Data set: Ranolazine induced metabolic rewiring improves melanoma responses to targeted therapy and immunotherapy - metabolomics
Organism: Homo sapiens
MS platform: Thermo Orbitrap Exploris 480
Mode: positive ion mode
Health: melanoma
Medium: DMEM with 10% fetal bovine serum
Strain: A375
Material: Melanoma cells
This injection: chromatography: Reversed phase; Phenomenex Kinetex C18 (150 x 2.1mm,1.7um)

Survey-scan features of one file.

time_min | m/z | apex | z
2.61 | 600.468 | 1.4e5 | 1
2.61 | 423.308 | 8.9e4 | -
2.61 | 410.732 | 4.6e4 | -
2.61 | 785.085 | 4.4e4 | -
2.61 | 415.261 | 4.2e4 | -
2.61 | 123.079 | 4.8e5 | -
2.61 | 95.061 | 2.6e5 | -
2.61 | 107.061 | 1.5e5 | -
2.61 | 96.068 | 1.4e5 | -
2.61 | 174.090 | 6.6e4 | -
2.61 | 126.103 | 5.3e5 | -
2.61 | 163.098 | 4.3e5 | -
2.61 | 179.093 | 3.1e5 | -
2.61 | 166.097 | 1.9e5 | -
2.61 | 151.098 | 1.8e5 | -
2.61 | 161.082 | 1.5e5 | -
2.61 | 202.109 | 1.4e5 | -
2.61 | 176.106 | 1.4e5 | -
2.61 | 152.118 | 1.3e5 | -
2.61 | 167.093 | 1.2e5 | -
2.61 | 96.056 | 1.0e5 | -
2.61 | 225.098 | 3.9e4 | -
2.61 | 84.056 | 3.8e4 | -
2.62 | 556.442 | 2.7e5 | 1
2.62 | 167.129 | 2.2e5 | -
2.62 | 155.129 | 2.1e5 | -
2.62 | 175.098 | 1.0e5 | -
2.62 | 177.113 | 1.0e5 | -
2.62 | 150.103 | 9.7e4 | -
2.62 | 196.156 | 7.9e4 | -
2.62 | 350.290 | 5.4e4 | -
2.62 | 188.093 | 4.7e4 | -
2.62 | 176.093 | 4.6e4 | -
2.62 | 204.124 | 4.3e4 | -
2.62 | 195.160 | 4.2e4 | -
2.62 | 355.246 | 3.8e4 | -
2.62 | 202.135 | 7.0e4 | -
2.62 | 561.398 | 6.9e4 | -
2.63 | 129.122 | 5.5e4 | -
2.63 | 512.416 | 6.6e5 | 1
2.63 | 517.371 | 1.7e5 | 1
2.64 | 399.740 | 4.0e4 | -
2.64 | 473.345 | 4.7e5 | 1
2.64 | 398.233 | 1.4e5 | -
2.64 | 429.261 | 1.2e5 | -
2.64 | 407.279 | 6.8e4 | -
2.64 | 407.337 | 6.1e4 | -
2.64 | 644.495 | 5.0e4 | -
2.65 | 144.982 | 8.8e5 | 1
2.65 | 90.977 | 1.2e5 | -
2.65 | 112.520 | 5.0e4 | -
2.66 | 380.337 | 7.7e5 | 1
2.66 | 385.293 | 5.2e5 | 1
2.66 | 338.342 | 4.4e5 | 1
2.66 | 363.311 | 1.9e5 | 1
2.66 | 70.065 | 1.6e5 | -
2.66 | 111.522 | 1.1e5 | -
2.66 | 139.123 | 3.8e4 | -
2.66 | 123.079 | 5.7e5 | -
2.66 | 98.071 | 2.4e5 | -
2.66 | 100.063 | 1.7e5 | -
2.66 | 96.056 | 1.3e5 | -
2.66 | 227.410 | 1.1e5 | -
2.66 | 108.056 | 3.9e4 | -
2.67 | 336.311 | 3.0e5 | 1
2.67 | 422.290 | 5.5e4 | -
2.67 | 146.980 | 4.5e5 | -
2.67 | 102.128 | 1.7e5 | -
2.67 | 427.246 | 1.3e5 | 1
2.67 | 150.128 | 4.7e4 | -
2.68 | 79.042 | 4.1e4 | -
2.68 | 128.118 | 5.5e5 | -
2.68 | 151.098 | 1.3e5 | -
2.69 | 69.045 | 2.1e5 | -
2.69 | 227.408 | 1.1e5 | -
2.69 | 197.103 | 7.2e4 | -
2.69 | 89.008 | 4.5e4 | -
2.69 | 112.018 | 4.0e5 | -
2.70 | 850.555 | 4.2e4 | -
2.70 | 336.326 | 5.2e5 | 1
2.70 | 376.319 | 2.7e5 | 1
2.71 | 341.266 | 3.1e5 | 1
2.71 | 319.284 | 1.4e5 | 1
2.71 | 90.008 | 7.3e4 | -
2.71 | 482.275 | 5.3e4 | -
2.71 | 227.124 | 1.1e5 | 2
2.72 | 427.303 | 3.1e5 | 1
2.72 | 411.740 | 5.3e4 | -
2.72 | 387.311 | 5.2e4 | -
2.72 | 422.348 | 4.6e4 | -
2.73 | 154.990 | 6.6e5 | -
2.73 | 146.980 | 3.8e5 | -
2.73 | 408.257 | 1.1e5 | -
2.73 | 247.167 | 2.4e5 | 1
2.73 | 239.664 | 9.3e4 | -
2.73 | 702.563 | 3.9e4 | -
2.74 | 297.240 | 7.7e4 | -
2.75 | 154.990 | 6.6e5 | -
2.75 | 161.082 | 2.7e5 | -
2.75 | 478.322 | 2.5e5 | 1
2.75 | 175.098 | 2.0e5 | -
2.75 | 352.321 | 1.3e5 | -
2.75 | 152.082 | 9.7e4 | -
2.75 | 326.378 | 9.5e4 | 1
2.75 | 374.303 | 8.7e4 | -
2.75 | 188.093 | 7.3e4 | -
2.75 | 770.510 | 6.6e4 | -
2.75 | 784.584 | 6.4e4 | -
2.75 | 427.246 | 6.3e4 | -
2.75 | 189.113 | 6.0e4 | -
2.75 | 204.124 | 5.6e4 | -
2.75 | 684.203 | 5.2e4 | -
2.75 | 177.077 | 4.8e4 | -
2.75 | 401.727 | 4.7e4 | -
2.75 | 159.066 | 4.6e4 | -
2.75 | 229.141 | 6.0e4 | -
2.75 | 771.576 | 5.2e4 | -
2.75 | 90.507 | 1.5e5 | -
2.75 | 82.056 | 3.9e4 | -
2.76 | 614.484 | 5.2e4 | -
2.76 | 571.461 | 5.2e4 | -
2.77 | 90.008 | 9.2e4 | -
2.77 | 300.290 | 4.2e4 | -
2.77 | 226.951 | 4.2e4 | -
2.78 | 558.319 | 4.4e4 | -
2.78 | 213.142 | 4.3e4 | -
2.79 | 482.405 | 8.0e5 | 1
2.79 | 526.432 | 3.2e5 | 1
2.79 | 487.361 | 2.6e5 | 1
2.79 | 570.458 | 1.4e5 | -
2.79 | 294.155 | 5.3e4 | -
2.79 | 762.506 | 4.0e4 | -
2.79 | 179.093 | 3.4e5 | -
2.79 | 100.063 | 1.8e5 | -
2.79 | 125.071 | 1.5e5 | -
2.79 | 82.053 | 1.3e5 | -
2.79 | 121.064 | 1.3e5 | -
2.79 | 138.066 | 1.2e5 | -
2.79 | 217.105 | 1.2e5 | -
2.79 | 154.097 | 8.3e4 | -
2.79 | 190.109 | 7.7e4 | -
2.79 | 180.124 | 7.7e4 | -
2.79 | 178.109 | 7.6e4 | -
2.79 | 117.066 | 5.8e4 | -
2.79 | 86.060 | 5.5e4 | -
2.79 | 141.066 | 5.1e4 | -
2.79 | 183.160 | 4.1e4 | -
2.79 | 195.160 | 4.1e4 | -
2.79 | 245.100 | 4.0e4 | -
2.79 | 123.079 | 8.3e5 | -
2.79 | 110.071 | 7.8e5 | -
2.79 | 443.334 | 7.6e5 | 1
2.79 | 163.098 | 6.6e5 | 1
2.79 | 112.087 | 6.3e5 | -
2.79 | 101.071 | 5.3e5 | -
2.79 | 153.113 | 5.2e5 | -
2.79 | 122.071 | 4.7e5 | -
2.79 | 95.061 | 4.4e5 | -
2.79 | 99.092 | 3.5e5 | -
2.79 | 136.087 | 3.5e5 | -
2.79 | 70.065 | 3.4e5 | -
2.79 | 98.071 | 3.3e5 | -
2.79 | 138.103 | 3.3e5 | -
2.79 | 74.060 | 3.0e5 | -
2.79 | 151.098 | 2.6e5 | -
2.79 | 96.068 | 2.6e5 | -
2.79 | 101.035 | 2.4e5 | -
2.79 | 140.118 | 2.3e5 | -
2.79 | 377.326 | 2.3e5 | 1
2.79 | 161.082 | 2.3e5 | -
2.79 | 149.082 | 2.3e5 | -
2.79 | 165.113 | 2.3e5 | -
2.79 | 167.129 | 2.2e5 | -
2.79 | 155.129 | 2.1e5 | -
2.79 | 114.103 | 2.1e5 | -
2.79 | 704.452 | 2.0e5 | 1
2.79 | 72.081 | 2.0e5 | -
2.79 | 131.082 | 1.9e5 | -
2.79 | 84.081 | 1.9e5 | -
2.79 | 115.087 | 1.8e5 | -
2.79 | 107.061 | 1.8e5 | -
2.79 | 125.107 | 1.8e5 | -
2.79 | 166.097 | 1.8e5 | -
2.79 | 109.076 | 1.8e5 | -
2.79 | 152.118 | 1.6e5 | -
2.79 | 135.079 | 1.6e5 | -
2.79 | 96.056 | 1.6e5 | -
2.79 | 84.064 | 1.6e5 | -
2.79 | 129.066 | 1.6e5 | -
2.79 | 101.108 | 1.6e5 | -
2.79 | 85.040 | 1.6e5 | -
2.79 | 86.079 | 1.5e5 | -
2.79 | 169.145 | 1.5e5 | -
2.79 | 150.103 | 1.4e5 | -
2.79 | 115.050 | 1.4e5 | -
2.79 | 120.056 | 1.3e5 | -
2.79 | 72.044 | 1.3e5 | -
2.79 | 167.093 | 1.2e5 | -
2.79 | 76.039 | 1.2e5 | -
2.79 | 202.109 | 1.2e5 | -
2.79 | 127.087 | 1.2e5 | -
2.79 | 154.134 | 1.2e5 | -
2.79 | 160.074 | 1.1e5 | -
2.79 | 142.134 | 1.1e5 | -
2.79 | 100.040 | 1.1e5 | -
2.79 | 119.086 | 9.8e4 | -
2.79 | 531.387 | 9.5e4 | -
2.79 | 103.087 | 9.4e4 | -
2.79 | 142.097 | 9.2e4 | -
2.79 | 148.087 | 9.2e4 | -
2.79 | 137.082 | 9.0e4 | -
2.79 | 200.093 | 8.6e4 | -
2.79 | 152.082 | 8.5e4 | -
2.79 | 115.123 | 8.2e4 | -
2.79 | 149.095 | 8.1e4 | -
2.79 | 68.049 | 7.2e4 | -
2.79 | 139.098 | 6.9e4 | -
2.79 | 326.305 | 6.7e4 | -
2.79 | 166.134 | 6.5e4 | -
2.79 | 71.060 | 6.3e4 | -
2.79 | 84.056 | 6.2e4 | -
2.79 | 191.129 | 5.6e4 | -
2.79 | 162.090 | 5.5e4 | -
2.79 | 127.123 | 5.3e4 | -
2.79 | 421.352 | 5.2e4 | -
2.79 | 165.077 | 5.1e4 | -
2.79 | 132.102 | 5.1e4 | -
2.79 | 130.134 | 4.9e4 | -
2.79 | 73.076 | 4.3e4 | -
2.79 | 181.108 | 4.2e4 | -
2.80 | 399.308 | 7.0e5 | -
2.80 | 647.392 | 5.8e5 | 1
2.80 | 331.284 | 3.4e5 | -
2.80 | 254.645 | 2.2e5 | 2
2.80 | 188.000 | 1.6e5 | -
2.80 | 358.244 | 9.0e4 | -
2.80 | 668.452 | 7.5e4 | 1
2.80 | 174.090 | 7.0e4 | -
2.80 | 572.895 | 6.0e4 | -
2.80 | 685.436 | 5.7e4 | 1
2.80 | 234.132 | 5.1e5 | 2
2.80 | 642.437 | 4.9e5 | 1
2.80 | 313.274 | 2.4e5 | 1
2.80 | 663.366 | 8.9e4 | 1
2.80 | 235.132 | 6.1e4 | -
2.80 | 239.237 | 6.0e4 | -
2.80 | 255.645 | 5.4e4 | -
2.81 | 376.319 | 3.9e4 | -
2.81 | 425.288 | 8.9e4 | -
2.81 | 420.332 | 7.9e4 | -
2.81 | 563.298 | 6.9e4 | -
2.81 | 573.396 | 6.0e4 | -
2.82 | 110.071 | 5.4e5 | -
2.82 | 558.342 | 6.1e4 | -
2.82 | 139.123 | 4.3e4 | -
2.82 | 74.096 | 3.1e5 | -
2.82 | 112.112 | 1.1e5 | -
2.82 | 311.256 | 6.8e4 | -
2.82 | 376.342 | 3.9e4 | -
2.82 | 422.384 | 3.8e4 | -
2.83 | 400.312 | 1.6e5 | -
2.83 | 772.078 | 5.0e4 | -
2.83 | 183.988 | 4.6e4 | -
2.84 | 128.118 | 8.1e5 | -
2.84 | 126.103 | 7.2e5 | -
2.84 | 111.092 | 6.5e5 | -
2.84 | 97.076 | 5.5e5 | -
2.84 | 350.327 | 5.4e5 | 1
2.84 | 110.071 | 5.1e5 | -
2.84 | 355.282 | 5.0e5 | 1
2.84 | 112.087 | 4.1e5 | 1
2.84 | 99.092 | 2.8e5 | -
2.84 | 113.107 | 2.3e5 | -
2.84 | 138.103 | 2.2e5 | -
2.84 | 140.118 | 1.6e5 | -
2.84 | 152.118 | 1.6e5 | -
2.84 | 72.081 | 1.4e5 | -
2.84 | 84.064 | 1.2e5 | -
2.84 | 333.300 | 1.2e5 | 1
2.84 | 100.063 | 1.1e5 | -
2.84 | 115.050 | 1.1e5 | -
2.84 | 76.039 | 1.1e5 | -
2.84 | 88.112 | 7.0e4 | -
2.84 | 129.102 | 5.3e4 | -
2.84 | 141.102 | 5.2e4 | -
2.84 | 536.166 | 4.3e4 | -
2.84 | 156.150 | 4.2e4 | -
2.84 | 170.092 | 4.2e4 | -
2.84 | 70.065 | 1.7e5 | -
2.84 | 90.008 | 9.4e4 | -
2.84 | 227.409 | 1.2e5 | -
2.85 | 450.379 | 4.6e5 | 1
2.85 | 554.176 | 1.6e5 | 1
2.85 | 371.101 | 4.5e4 | -
2.85 | 559.131 | 4.3e4 | -
2.86 | 647.392 | 2.8e5 | 1
2.86 | 572.894 | 1.2e5 | 1
2.86 | 778.537 | 1.2e5 | 1
2.86 | 798.541 | 7.0e4 | -
2.86 | 233.134 | 6.6e4 | -
2.86 | 455.334 | 6.5e4 | -
2.86 | 451.339 | 4.8e4 | -
2.87 | 254.645 | 3.0e5 | 2
2.87 | 188.000 | 2.5e5 | -
2.87 | 140.068 | 1.7e5 | -
2.87 | 722.512 | 1.4e5 | 1
2.87 | 255.645 | 1.0e5 | 2
2.87 | 686.439 | 7.5e4 | -
2.87 | 213.619 | 6.3e4 | -
2.87 | 700.489 | 6.0e4 | -
2.87 | 585.903 | 4.7e4 | 2
2.87 | 748.528 | 4.7e5 | 1
2.87 | 724.528 | 4.5e5 | 1
2.87 | 378.757 | 2.9e5 | 2
2.87 | 84.510 | 2.5e5 | -
2.87 | 744.590 | 2.0e5 | 1
2.87 | 794.606 | 1.8e5 | -
2.87 | 776.559 | 1.7e5 | -
2.87 | 795.573 | 1.7e5 | 1
2.87 | 752.560 | 1.6e5 | -
2.87 | 524.385 | 1.4e5 | 2
2.87 | 767.542 | 1.4e5 | -
2.87 | 793.558 | 1.3e5 | -
2.87 | 235.132 | 1.2e5 | -
2.87 | 774.544 | 1.2e5 | -
2.87 | 84.621 | 1.2e5 | -
2.87 | 87.401 | 1.1e5 | -
2.87 | 768.588 | 1.0e5 | 1
2.87 | 701.559 | 9.9e4 | 1
2.87 | 719.578 | 7.8e4 | -
2.87 | 236.130 | 6.6e4 | -
2.87 | 813.620 | 6.2e4 | -
2.87 | 67.042 | 5.4e4 | -
2.87 | 765.526 | 5.1e4 | -
2.87 | 357.747 | 5.0e4 | -
2.87 | 731.607 | 4.7e4 | -
2.87 | 87.512 | 4.7e4 | -
2.87 | 751.041 | 4.4e4 | -
2.87 | 739.036 | 4.2e4 | -
2.87 | 256.643 | 4.1e4 | -
2.87 | 830.570 | 3.9e4 | 1
2.87 | 805.557 | 3.9e4 | -
2.88 | 798.602 | 4.2e4 | -
2.88 | 689.559 | 3.9e4 | 1
2.88 | 688.521 | 4.8e4 | 2
2.88 | 796.077 | 6.9e4 | -
2.88 | 348.311 | 4.2e4 | -
2.88 | 721.558 | 4.2e4 | -
2.88 | 776.607 | 4.0e4 | -
2.89 | 718.575 | 1.8e5 | -
2.89 | 783.069 | 1.0e5 | -
2.89 | 692.559 | 3.9e4 | -
2.89 | 523.382 | 4.4e5 | 2
2.89 | 683.544 | 3.0e5 | 1
2.89 | 748.586 | 7.4e4 | -
2.89 | 800.617 | 6.9e4 | 1
2.89 | 732.590 | 3.9e4 | -
2.90 | 239.237 | 2.0e5 | -
2.90 | 359.247 | 1.4e5 | -
2.90 | 357.246 | 8.0e4 | -
2.90 | 775.546 | 6.0e4 | -
2.91 | 355.282 | 9.3e4 | 1
2.91 | 764.523 | 8.6e4 | -
2.91 | 833.588 | 8.4e4 | -
2.91 | 753.563 | 7.8e4 | -
2.91 | 738.033 | 7.5e4 | 2
2.91 | 740.557 | 7.0e4 | -
2.91 | 766.572 | 6.7e4 | -
2.91 | 350.327 | 5.2e4 | -
2.91 | 802.536 | 4.4e4 | -
2.91 | 764.558 | 4.1e4 | 1
2.92 | 808.583 | 6.6e5 | 1
2.92 | 381.131 | 2.1e5 | 1
2.92 | 685.436 | 1.4e5 | -
2.92 | 399.308 | 1.2e5 | -
2.92 | 752.521 | 1.2e5 | 1
2.92 | 438.379 | 8.9e4 | 1
2.92 | 726.505 | 8.6e4 | 1
2.92 | 573.396 | 7.7e4 | -
2.92 | 86.952 | 7.5e4 | -
2.92 | 828.552 | 7.3e4 | 1
2.92 | 383.204 | 6.1e4 | -
2.92 | 482.405 | 5.6e4 | -
2.92 | 858.599 | 5.3e4 | -
2.92 | 816.588 | 4.9e4 | 1
2.92 | 423.308 | 4.8e4 | -
2.92 | 376.319 | 4.5e4 | -
2.92 | 285.335 | 4.0e4 | -
2.92 | 799.545 | 3.9e4 | -
2.92 | 469.329 | 3.8e4 | -
2.92 | 110.522 | 1.2e5 | -
2.92 | 141.959 | 1.1e5 | -
2.92 | 394.353 | 8.6e4 | 1
2.93 | 128.118 | 8.3e5 | 1
2.93 | 126.103 | 6.0e5 | -
2.93 | 110.071 | 5.5e5 | -
2.93 | 112.087 | 4.9e5 | -
2.93 | 111.092 | 4.7e5 | -
2.93 | 122.071 | 3.5e5 | -
2.93 | 98.071 | 3.2e5 | -
